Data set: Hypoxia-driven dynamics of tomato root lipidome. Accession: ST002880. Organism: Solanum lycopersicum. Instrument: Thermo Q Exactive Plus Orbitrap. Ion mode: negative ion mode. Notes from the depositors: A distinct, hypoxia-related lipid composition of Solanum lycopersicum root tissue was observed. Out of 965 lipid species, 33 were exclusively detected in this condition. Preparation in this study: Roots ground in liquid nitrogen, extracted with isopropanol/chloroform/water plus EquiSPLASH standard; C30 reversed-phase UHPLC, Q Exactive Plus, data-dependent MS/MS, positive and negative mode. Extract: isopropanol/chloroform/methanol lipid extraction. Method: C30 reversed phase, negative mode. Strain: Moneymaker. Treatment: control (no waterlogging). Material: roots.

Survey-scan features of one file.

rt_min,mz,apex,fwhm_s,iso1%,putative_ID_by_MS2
11.05,114.933,5.6e5,56,-,
11.08,117.935,1.3e6,57,-,
11.11,149.936,8.8e5,130,-,
11.16,815.498,5.9e5,14,45,
11.34,786.529,1.0e6,15,47,
11.37,824.545,2.3e7,14,50,PC 36:5; C44H78NO8P [M+HCOO]-
11.41,116.920,6.1e5,6,-,
11.42,831.503,7.3e6,8,48,PI 34:3; C43H77O13P [M-H]-
11.42,857.518,2.0e6,9,45,
11.44,100.932,1.5e6,13,-,
11.46,819.527,6.5e6,12,51,
11.48,983.595,8.6e5,9,58,
11.55,808.513,2.9e6,10,49,
11.55,693.450,1.5e6,16,44,PA 36:5; C39H67O8P [M-H]-
11.55,564.403,8.1e5,10,31,
11.61,112.984,2.3e7,22,-,
11.61,116.919,1.6e6,8,-,
11.61,756.482,9.3e5,8,45,
11.61,258.901,5.4e5,11,-,
11.63,212.910,8.4e5,17,-,
11.63,786.529,8.0e5,13,50,
11.66,116.920,1.3e6,14,-,
11.81,698.477,6.0e5,16,44,PE 33:3; C38H70NO8P [M-H]-
11.84,736.492,2.3e7,15,45,PE 36:5; C41H72NO8P [M-H]-
11.90,743.487,4.3e6,15,46,PG 34:3; C40H73O10P [M-H]-
11.90,774.529,7.8e5,13,61,PC 32:2; C40H76NO8P [M+HCOO]-
11.90,769.503,7.5e5,11,43,
11.93,112.984,1.5e7,13,-,
11.93,766.503,1.5e6,12,48,
11.93,339.233,1.1e6,64,24,
12.01,158.974,1.7e7,34,4,
12.01,159.975,2.0e6,34,10,
12.04,838.561,6.9e5,11,46,PC 37:5; C45H80NO8P [M+HCOO]-
12.04,780.519,6.6e5,13,45,
12.06,156.980,8.2e5,34,-,
12.12,758.542,2.2e7,16,46,C41H76NO11-
12.12,872.520,3.2e6,16,59,
12.12,845.518,2.2e6,16,50,PI 35:3; C44H79O13P [M-H]-
12.12,826.530,1.3e6,16,46,
12.12,712.535,1.3e6,16,41,
12.15,100.932,3.7e6,20,-,
12.22,133.922,6.4e5,35,12,
12.28,113.988,5.5e5,23,-,
12.30,115.919,1.7e7,35,0,
12.30,116.927,9.6e6,35,-,
12.30,116.920,2.0e6,35,9,
12.30,145.922,1.2e6,34,11,
12.30,258.901,9.7e5,14,-,
12.30,113.925,8.8e5,35,-,
12.33,144.922,1.0e7,34,1,
12.33,132.922,5.4e6,35,-,
12.33,212.910,1.4e6,14,-,
12.33,117.935,1.1e6,35,-,
12.33,200.858,5.5e5,14,-,
12.39,112.984,2.5e7,23,-,
12.39,686.477,1.6e6,14,38,
12.41,817.514,7.3e5,13,54,
12.49,788.545,2.0e6,15,47,PC 33:2; C41H78NO8P [M+HCOO]-
12.59,757.503,1.3e6,13,-,PG 35:3; C41H75O10P [M-H]-
12.63,826.560,2.5e7,16,50,
12.64,801.548,3.4e6,15,28,
12.66,833.518,1.3e7,12,47,PI 34:2; C43H79O13P [M-H]-
12.66,800.545,6.7e6,15,-,PC 34:3; C42H78NO8P [M+HCOO]-
12.72,821.542,1.4e6,9,56,
12.72,742.547,6.9e5,8,50,C41H76NO10-
12.75,959.595,8.3e5,10,62,
12.75,985.610,6.8e5,10,58,
12.78,810.529,3.1e6,16,50,C44H77NO10P-
12.80,695.466,1.6e6,22,39,PA 36:4; C39H69O8P [M-H]-
12.80,784.513,1.3e6,15,46,
12.80,669.450,6.5e5,19,41,PA 34:3; C37H67O8P [M-H]-
12.86,772.558,3.6e6,13,49,C42H78NO11-
12.86,758.498,1.2e6,11,42,PS 34:2; C40H74NO10P [M-H]-
12.88,112.984,1.6e7,26,-,
12.88,859.534,9.5e5,13,46,PI 36:3; C45H81O13P [M-H]-
12.88,886.535,6.3e5,8,58,
12.91,383.353,1.4e6,11,26,
12.91,788.545,1.2e6,13,51,PC 33:2; C41H78NO8P [M+HCOO]-
12.91,116.919,7.8e5,24,-,
13.02,134.893,1.3e6,8,-,
13.14,700.492,1.5e6,13,43,PE 33:2; C38H72NO8P [M-H]-
13.18,738.508,2.6e7,13,46,PE 36:4; C41H74NO8P [M-H]-
13.18,745.502,1.0e7,11,45,PG 34:2; C40H75O10P [M-H]-
13.21,712.492,1.2e7,13,44,PE 34:3; C39H72NO8P [M-H]-
13.21,742.502,1.6e6,11,45,
13.21,116.919,1.0e6,16,-,
13.21,216.853,8.2e5,5,-,
13.26,782.638,1.3e6,11,47,
13.28,753.542,1.0e6,11,39,
13.31,756.518,1.0e6,11,45,
13.34,840.576,2.3e6,11,49,
13.39,847.534,6.5e6,13,50,PI 35:2; C44H81O13P [M-H]-
13.42,814.560,4.7e6,13,49,PC 35:3; C43H80NO8P [M+HCOO]-
13.47,700.492,1.8e6,11,44,PE 33:2; C38H72NO8P [M-H]-
13.49,973.610,6.1e5,11,55,
13.55,116.919,1.2e6,14,10,
13.60,740.546,5.0e6,13,42,
13.60,100.932,2.5e6,29,-,
13.63,772.513,7.6e5,13,38,PS 35:2; C41H76NO10P [M-H]-
13.68,117.927,8.0e5,29,9,
13.71,112.984,2.5e7,37,2,
13.71,144.922,6.2e6,29,1,
13.71,116.920,1.3e6,10,-,
13.71,145.922,7.4e5,24,10,
13.74,115.919,1.1e7,29,-,
13.74,116.927,6.6e6,29,-,
13.74,132.922,3.6e6,40,-,
13.74,100.932,2.8e6,10,-,
13.74,212.910,8.1e5,19,-,
13.74,113.925,5.8e5,26,-,
13.76,158.974,1.2e7,27,3,
13.76,159.975,1.4e6,27,10,
13.76,116.920,1.3e6,11,-,
13.76,117.935,8.0e5,27,-,
13.76,156.980,6.0e5,26,-,
13.79,752.524,8.8e5,12,50,PE 37:4; C42H76NO8P [M-H]-
13.82,759.518,2.3e6,18,47,PG 35:2; C41H77O10P [M-H]-
13.85,726.508,1.7e6,16,-,
13.96,727.512,7.6e5,16,-,
13.98,802.560,2.6e7,14,47,
14.07,823.558,1.5e6,9,54,
14.07,132.922,1.0e6,13,-,
14.07,100.932,7.3e5,6,-,
14.10,786.529,4.2e6,13,48,
14.10,961.610,2.0e6,9,55,
14.21,828.576,7.3e6,13,50,
14.21,116.927,2.0e6,19,-,
14.23,575.538,1.9e7,13,37,
14.23,643.526,3.2e6,12,37,
14.23,835.534,8.8e5,13,52,PI 34:1; C43H81O13P [M-H]-
14.23,116.919,6.3e5,9,-,
14.25,574.532,1.3e6,12,-,
14.27,689.516,1.2e6,15,48,
14.29,116.927,3.5e6,6,-,
14.29,671.466,1.8e6,25,42,PA 34:2; C37H69O8P [M-H]-
14.35,112.984,2.2e7,24,2,
14.35,144.922,3.3e6,27,-,
14.35,132.922,2.0e6,27,-,
14.35,100.932,1.5e6,13,-,
14.35,116.919,7.2e5,8,9,
14.38,159.975,8.6e5,26,-,
14.40,797.604,1.8e6,12,46,
14.48,116.919,5.5e5,13,-,
14.53,116.927,2.4e6,10,-,
14.53,721.502,1.7e6,16,44,PG 32:0; C38H75O10P [M-H]-
14.61,714.508,4.3e7,13,43,PE 34:2; C39H74NO8P [M-H]-
14.65,132.922,1.1e6,6,-,
14.67,747.518,1.1e6,10,42,PG 34:1; C40H77O10P [M-H]-
14.74,740.524,2.8e6,11,46,PE 36:3; C41H76NO8P [M-H]-
14.77,816.576,1.0e7,11,50,PC 35:2; C43H82NO8P [M+HCOO]-
14.82,861.550,6.3e5,10,49,PI 36:2; C45H83O13P [M-H]-
14.86,828.576,9.1e5,10,53,
14.86,800.545,7.3e5,13,47,
14.88,975.626,6.5e5,9,56,
14.97,116.927,3.4e6,13,-,
14.97,842.592,2.5e6,11,50,
14.97,116.919,7.3e5,16,-,
15.03,709.552,3.7e6,12,40,
15.07,786.529,5.7e5,14,48,PS 36:2; C42H78NO10P [M-H]-
15.10,100.932,2.3e6,17,-,
15.13,766.539,6.7e5,11,51,
15.18,112.984,2.6e7,49,-,
15.18,116.927,6.2e6,19,-,
15.18,100.932,2.5e6,11,-,
15.18,116.920,1.2e6,10,7,
15.18,212.910,8.2e5,27,-,
15.23,735.518,1.4e6,13,43,PG 33:0; C39H77O10P [M-H]-
15.34,728.524,1.5e7,13,44,PE 35:2; C40H76NO8P [M-H]-
15.43,740.524,1.3e6,9,44,PE 36:3; C41H76NO8P [M-H]-
15.54,799.558,1.6e6,10,48,
15.54,754.539,8.6e5,10,45,PE 37:3; C42H78NO8P [M-H]-
15.65,804.576,5.8e6,13,48,
15.73,963.626,5.5e5,11,53,
15.83,113.988,6.8e5,153,-,
15.86,433.369,2.2e6,11,30,C28H49O3-
15.89,830.592,2.9e6,13,48,PC 36:2; C44H84NO8P [M+HCOO]-
15.97,100.932,2.8e6,10,-,
15.97,812.545,5.6e5,11,44,
16.08,115.919,1.4e7,32,0,
16.08,144.922,8.0e6,32,1,
16.08,132.922,4.2e6,32,-,
16.08,100.932,3.3e6,11,-,
16.08,116.920,1.5e6,31,7,
16.08,212.910,1.3e6,16,-,
16.08,145.922,8.9e5,31,9,
16.08,258.901,6.0e5,11,-,
16.10,116.927,7.6e6,32,-,
16.10,117.935,9.1e5,32,-,
16.10,113.925,6.3e5,31,-,
16.21,716.524,2.0e6,13,45,PE 34:1; C39H76NO8P [M-H]-
16.29,830.592,5.3e6,11,49,PC 36:2; C44H84NO8P [M+HCOO]-
16.43,818.592,2.7e6,10,50,
16.56,116.920,1.1e6,15,-,
16.56,342.855,5.6e5,19,-,
16.83,956.675,1.0e6,11,58,
16.89,742.539,6.2e6,11,45,
16.91,768.555,5.9e5,11,46,PE 38:3; C43H80NO8P [M-H]-
17.02,730.540,1.1e6,11,44,PE 35:1; C40H78NO8P [M-H]-
17.08,100.932,2.8e6,43,-,
17.13,116.920,2.5e6,14,-,
17.13,258.901,2.3e6,6,-,
17.13,117.935,1.5e6,27,-,
17.13,200.858,1.4e6,6,-,
17.13,216.853,9.8e5,5,-,
17.21,116.920,1.5e6,6,-,
17.37,814.561,1.1e6,13,49,C44H82NO10P [M-H]-
17.48,112.984,2.9e7,129,2,
17.58,100.932,7.5e6,6,-,
17.58,216.853,2.6e6,6,-,
17.58,114.933,1.0e6,39,-,
17.58,160.917,5.9e5,11,-,
17.58,217.853,5.7e5,8,-,
17.61,115.919,3.0e7,26,0,
17.61,144.922,1.9e7,24,1,
17.61,116.927,1.9e7,24,-,
17.61,132.922,9.5e6,26,0,
17.61,258.901,4.6e6,10,-,
17.61,212.910,4.3e6,24,-,
17.61,116.920,3.4e6,26,7,
17.61,200.858,2.6e6,10,-,
17.61,145.922,2.4e6,22,10,
17.61,117.935,1.9e6,24,-,
17.61,113.925,1.6e6,24,-,
17.61,134.893,1.5e6,16,-,
17.61,259.901,1.1e6,10,-,
17.61,142.928,1.0e6,10,-,
17.61,133.922,1.0e6,26,-,
17.61,101.932,8.7e5,24,7,
17.61,199.850,7.4e5,11,-,
17.61,100.925,6.4e5,29,6,
17.61,201.858,5.7e5,10,-,
17.66,159.975,2.1e6,214,10,
17.66,156.980,8.8e5,240,-,
17.69,756.555,5.4e5,10,44,PE 37:2; C42H80NO8P [M-H]-
17.80,768.555,1.2e6,10,49,PE 38:3; C43H80NO8P [M-H]-
17.99,832.608,1.1e6,11,51,
18.01,113.988,6.1e5,24,-,
18.23,100.932,5.0e6,31,-,
18.23,116.920,2.2e6,19,-,
18.23,134.893,2.1e6,13,-,
18.23,258.901,1.8e6,14,-,
18.23,200.858,9.8e5,16,-,
18.23,136.890,6.5e5,14,-,
18.25,216.853,1.4e6,11,-,
18.25,860.647,1.2e6,19,48,C47H90NO12-
18.25,117.918,5.7e5,21,-,
18.31,840.576,6.6e5,16,55,PS 40:3; C46H84NO10P [M-H]-
18.33,932.675,1.9e6,11,58,
18.33,714.508,5.7e5,11,41,
18.41,116.920,1.7e6,10,-,
18.44,113.988,6.3e5,26,-,
18.52,133.922,5.9e5,55,-,
18.55,116.920,1.6e6,5,-,
18.63,858.623,1.2e6,11,52,PC 38:2; C46H88NO8P [M+HCOO]-
18.76,113.988,6.4e5,18,-,
18.82,116.920,1.5e6,8,-,
18.90,100.932,3.6e6,47,-,
18.90,116.920,1.6e6,14,-,
19.06,116.920,1.6e6,13,-,
19.11,842.636,8.2e5,10,52,C47H88NO11-
19.25,770.571,5.0e6,10,48,
19.35,113.988,6.5e5,16,-,
19.41,100.932,3.6e6,37,-,
19.43,116.920,1.7e6,18,-,
19.57,766.582,1.3e6,10,47,
19.59,698.594,1.1e6,11,47,C41H80NO7-
19.59,812.572,6.5e5,11,57,
19.65,116.920,1.6e6,8,-,
19.65,113.988,6.9e5,13,-,
19.67,842.592,2.1e6,13,51,PS 40:2; C46H86NO10P [M-H]-
19.75,116.920,1.3e6,15,-,
19.81,112.984,3.1e7,180,2,
20.00,116.920,1.3e6,10,-,
20.02,784.586,5.6e5,10,50,PE 39:2; C44H84NO8P [M-H]-
20.10,158.974,1.8e7,238,-,
20.10,116.927,1.8e7,13,-,
20.10,100.932,7.1e6,13,-,
20.10,212.910,3.1e6,29,-,
20.10,116.920,3.0e6,8,-,
20.10,258.901,2.7e6,6,-,
20.10,117.935,2.0e6,18,-,
20.10,200.858,1.7e6,6,-,
20.10,216.853,1.5e6,6,-,
20.10,133.922,1.0e6,10,11,
20.10,142.928,8.8e5,11,-,
20.10,259.901,5.5e5,6,-,
20.16,796.586,2.0e6,10,56,PE 40:3; C45H84NO8P [M-H]-
20.21,116.920,1.3e6,13,-,
20.24,113.988,6.9e5,10,-,
20.29,226.978,6.6e5,18,-,
20.40,784.586,1.9e6,10,48,PE 39:2; C44H84NO8P [M-H]-
20.45,116.920,1.4e6,15,-,
20.48,113.988,6.5e5,10,-,
20.51,682.599,3.2e6,10,46,
20.51,750.587,2.8e6,10,44,
20.51,796.577,1.2e6,10,65,
20.61,888.678,1.4e6,18,54,C49H94NO12-
20.61,116.920,1.3e6,24,-,
20.83,856.607,8.5e5,11,52,C47H88NO10P [M-H]-
20.91,113.988,6.7e5,31,-,
20.96,886.654,2.2e6,11,48,PC 40:2; C48H92NO8P [M+HCOO]-
21.01,551.199,5.8e5,32,30,
21.20,117.935,8.6e5,23,-,
21.31,810.601,1.0e6,10,48,PE 41:3; C46H86NO8P [M-H]-
21.36,100.932,4.6e6,24,-,
21.39,115.919,1.9e7,27,-,
21.39,116.927,1.2e7,27,-,
21.39,144.922,1.1e7,26,1,
21.39,116.920,2.2e6,26,7,
21.39,212.910,1.9e6,27,-,
21.39,117.935,1.7e6,6,-,
21.39,117.927,1.4e6,15,9,
21.39,145.922,1.4e6,24,9,
21.39,258.901,1.0e6,6,-,
21.39,113.925,8.8e5,27,-,
21.39,134.893,8.5e5,18,-,
21.39,216.853,6.8e5,6,-,
21.39,114.933,6.7e5,26,-,
21.39,133.922,6.7e5,27,-,
21.39,101.932,5.9e5,26,4,
21.39,200.858,5.5e5,6,-,
21.44,870.668,1.1e6,10,59,C49H92NO11-
21.55,798.602,6.8e6,11,50,PE 40:2; C45H86NO8P [M-H]-
21.69,764.602,1.4e6,10,47,
21.69,696.615,1.3e6,10,47,
21.69,810.592,5.9e5,10,55,
21.77,226.978,6.0e5,24,5,
21.85,112.984,3.1e7,72,2,
21.85,116.920,1.1e6,10,-,
21.93,870.623,1.1e6,15,53,C48H90NO10P [M-H]-
21.95,726.626,1.6e6,10,45,C43H84NO7-
21.95,840.603,8.3e5,11,58,
21.98,794.613,1.5e6,11,52,
22.04,116.920,8.3e5,8,-,
22.06,113.988,7.5e5,14,-,
22.06,900.670,7.0e5,11,51,PC 41:2; C49H94NO8P [M+HCOO]-
22.28,115.919,2.0e7,19,-,
22.28,158.974,1.8e7,24,3,
22.28,116.927,1.3e7,18,-,
22.28,144.922,1.2e7,18,1,
22.28,132.922,6.6e6,19,-,
22.28,100.932,5.4e6,16,-,
22.28,116.920,2.3e6,19,-,
22.28,159.975,2.0e6,22,9,
22.28,117.935,1.6e6,10,-,
22.28,145.922,1.5e6,11,10,
22.28,117.927,1.4e6,18,6,
22.28,258.901,1.1e6,6,-,
22.28,113.925,1.1e6,11,-,
22.28,156.980,9.5e5,22,-,
22.28,216.853,9.0e5,6,-,
22.28,133.922,7.5e5,19,8,
22.28,812.617,7.0e5,10,44,PE 41:2; C46H88NO8P [M-H]-
22.28,101.932,6.9e5,19,-,
22.28,142.928,6.7e5,11,-,
22.28,114.933,6.5e5,16,-,
22.28,200.858,6.1e5,6,-,
22.28,113.988,5.8e5,10,-,
22.31,212.910,1.9e6,19,-,
22.31,134.893,6.0e5,16,-,
22.42,824.618,2.1e6,10,51,PE 42:3; C47H88NO8P [M-H]-
22.44,113.988,6.7e5,26,-,
22.66,812.618,3.8e6,10,51,PE 41:2; C46H88NO8P [M-H]-
22.74,112.984,3.2e7,52,-,
22.74,117.935,8.1e5,23,-,
22.77,132.922,3.0e6,11,-,
22.82,778.618,3.1e6,8,48,
22.82,824.608,1.2e6,11,64,
22.85,710.631,6.4e6,10,48,C43H84NO6-
22.90,369.218,2.0e6,523,-,C22H29N2O3-
22.90,898.655,5.4e5,10,56,
22.93,339.233,1.8e6,106,-,
23.01,132.922,3.2e6,18,-,
23.01,100.932,2.4e6,16,-,
23.01,116.920,1.1e6,29,-,
23.01,117.935,7.3e5,21,-,
23.03,226.978,6.1e5,16,4,
23.09,113.988,7.0e5,24,-,
23.16,914.686,1.9e6,10,56,PC 42:2; C50H96NO8P [M+HCOO]-
23.26,113.988,6.7e5,14,-,
23.42,100.932,2.4e6,16,-,
23.42,116.920,1.1e6,18,-,
23.42,117.935,7.4e5,16,-,
23.42,113.988,6.8e5,9,-,
23.45,212.910,1.1e6,21,-,
23.58,857.652,2.6e6,10,56,
23.66,831.636,8.4e5,8,56,
23.72,826.633,8.0e6,9,52,PE 42:2; C47H90NO8P [M-H]-
23.78,712.647,7.1e5,7,47,C43H86NO6-
23.81,113.988,6.5e5,11,-,
23.83,369.218,2.2e6,30,24,
23.86,339.233,1.9e6,30,25,
23.86,117.935,6.7e5,23,-,
23.89,158.974,8.6e6,25,4,
23.89,159.975,9.9e5,25,-,
23.89,113.988,7.4e5,8,-,
23.89,117.927,6.4e5,23,-,
23.92,724.647,1.5e6,8,52,C44H86NO6-
23.92,792.634,8.5e5,8,46,
24.00,100.932,2.2e6,23,-,
